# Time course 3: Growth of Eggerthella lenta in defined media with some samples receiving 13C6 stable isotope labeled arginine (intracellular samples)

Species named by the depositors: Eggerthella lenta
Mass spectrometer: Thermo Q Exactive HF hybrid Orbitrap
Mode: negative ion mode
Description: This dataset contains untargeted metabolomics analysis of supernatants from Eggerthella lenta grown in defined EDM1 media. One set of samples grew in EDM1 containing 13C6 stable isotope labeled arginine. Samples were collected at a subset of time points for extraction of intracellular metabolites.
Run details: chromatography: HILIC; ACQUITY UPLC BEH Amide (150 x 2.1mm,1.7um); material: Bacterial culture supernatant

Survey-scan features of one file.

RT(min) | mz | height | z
7.41 | 275.8881 | 1.8e4 | -
7.41 | 338.7957 | 1.8e4 | -
7.41 | 101.9149 | 1.7e4 | -
7.41 | 236.8706 | 1.3e4 | -
7.41 | 158.9390 | 1.2e4 | -
7.41 | 506.7732 | 1.2e4 | -
7.41 | 98.9412 | 1.1e4 | -
7.41 | 190.9234 | 1.1e4 | -
7.41 | 201.9578 | 1.1e4 | -
7.41 | 183.0823 | 1.1e4 | -
7.41 | 222.8410 | 1.1e4 | -
7.41 | 291.8746 | 1.0e4 | -
7.42 | 403.8788 | 4.4e4 | -
7.42 | 187.8889 | 1.8e4 | -
7.42 | 191.9324 | 1.4e4 | -
7.42 | 348.8591 | 1.1e4 | -
7.42 | 232.9446 | 9.7e3 | -
7.43 | 116.0590 | 1.1e4 | -
7.43 | 113.9486 | 8.0e3 | -
7.44 | 134.9234 | 1.7e4 | -
7.46 | 116.9440 | 1.7e4 | -
7.46 | 82.9720 | 1.4e4 | -
7.47 | 96.9697 | 7.4e4 | -
7.47 | 119.0350 | 5.4e4 | -
7.47 | 188.8877 | 1.6e4 | -
7.47 | 176.8954 | 1.3e4 | -
7.47 | 101.9368 | 1.1e4 | -
7.47 | 215.8692 | 1.1e4 | -
7.47 | 275.9061 | 1.0e4 | -
7.47 | 186.0774 | 9.1e3 | -
7.47 | 147.9396 | 8.0e3 | -
7.48 | 115.9451 | 7.5e4 | -
7.48 | 115.9162 | 7.1e4 | -
7.48 | 115.9169 | 5.4e4 | -
7.48 | 118.9327 | 3.5e4 | -
7.48 | 144.9775 | 1.3e4 | -
7.48 | 231.9250 | 1.0e4 | -
7.49 | 201.9062 | 5.2e4 | -
7.49 | 310.8422 | 2.3e4 | -
7.49 | 257.9138 | 1.7e4 | -
7.49 | 314.8350 | 1.4e4 | -
7.49 | 385.8685 | 1.4e4 | -
7.49 | 329.8392 | 1.4e4 | -
7.49 | 101.9535 | 1.3e4 | -
7.49 | 283.9135 | 1.2e4 | -
7.49 | 136.8985 | 1.0e4 | -
7.49 | 132.0600 | 9.8e3 | -
7.49 | 453.8217 | 9.4e3 | -
7.49 | 246.8472 | 8.1e3 | -
7.50 | 131.0350 | 3.6e4 | -
7.50 | 164.9571 | 3.6e4 | -
7.50 | 262.9121 | 2.5e4 | -
7.50 | 237.8714 | 2.2e4 | -
7.50 | 238.8703 | 2.0e4 | -
7.50 | 89.9411 | 1.4e4 | -
7.50 | 185.9113 | 1.3e4 | -
7.50 | 189.9213 | 7.7e3 | -
7.51 | 100.9377 | 5.3e4 | -
7.51 | 317.8807 | 1.5e4 | -
7.51 | 173.9218 | 1.2e4 | -
7.51 | 235.9194 | 1.1e4 | -
7.51 | 408.8239 | 9.9e3 | -
7.51 | 192.9332 | 9.6e3 | -
7.51 | 159.8925 | 7.5e3 | -
7.53 | 144.9346 | 1.2e4 | -
7.53 | 103.0230 | 6.9e3 | -
7.54 | 171.9106 | 3.3e4 | -
7.54 | 240.8710 | 3.0e4 | -
7.54 | 105.0194 | 1.1e4 | -
7.54 | 98.9572 | 7.6e3 | -
7.55 | 116.9513 | 5.7e4 | -
7.55 | 117.0421 | 3.5e4 | -
7.55 | 162.8391 | 7.0e3 | -
7.56 | 116.9972 | 2.5e4 | -
7.56 | 421.8840 | 2.0e4 | -
7.56 | 184.8898 | 1.6e4 | -
7.56 | 239.8715 | 1.4e4 | -
7.56 | 170.8709 | 1.3e4 | -
7.56 | 125.9000 | 9.7e3 | -
7.56 | 242.9438 | 8.5e3 | -
7.57 | 144.9561 | 7.9e4 | -
7.57 | 144.8926 | 7.4e4 | -
7.57 | 144.9172 | 5.0e4 | -
7.57 | 171.9470 | 5.0e4 | -
7.57 | 116.9064 | 4.5e4 | -
7.57 | 144.9181 | 3.3e4 | -
7.57 | 116.9234 | 2.3e4 | -
7.57 | 98.9720 | 2.1e4 | -
7.57 | 242.8731 | 1.3e4 | -
7.57 | 121.9440 | 1.3e4 | -
7.57 | 116.8985 | 1.3e4 | -
7.57 | 145.8917 | 8.8e3 | -
7.57 | 152.9255 | 8.0e3 | -
7.58 | 218.9636 | 2.6e4 | -
7.58 | 168.9811 | 2.0e4 | -
7.58 | 234.8724 | 1.9e4 | -
7.58 | 208.9349 | 1.5e4 | -
7.58 | 238.8359 | 8.4e3 | -
7.60 | 102.9569 | 5.1e4 | -
7.60 | 353.8963 | 3.4e4 | -
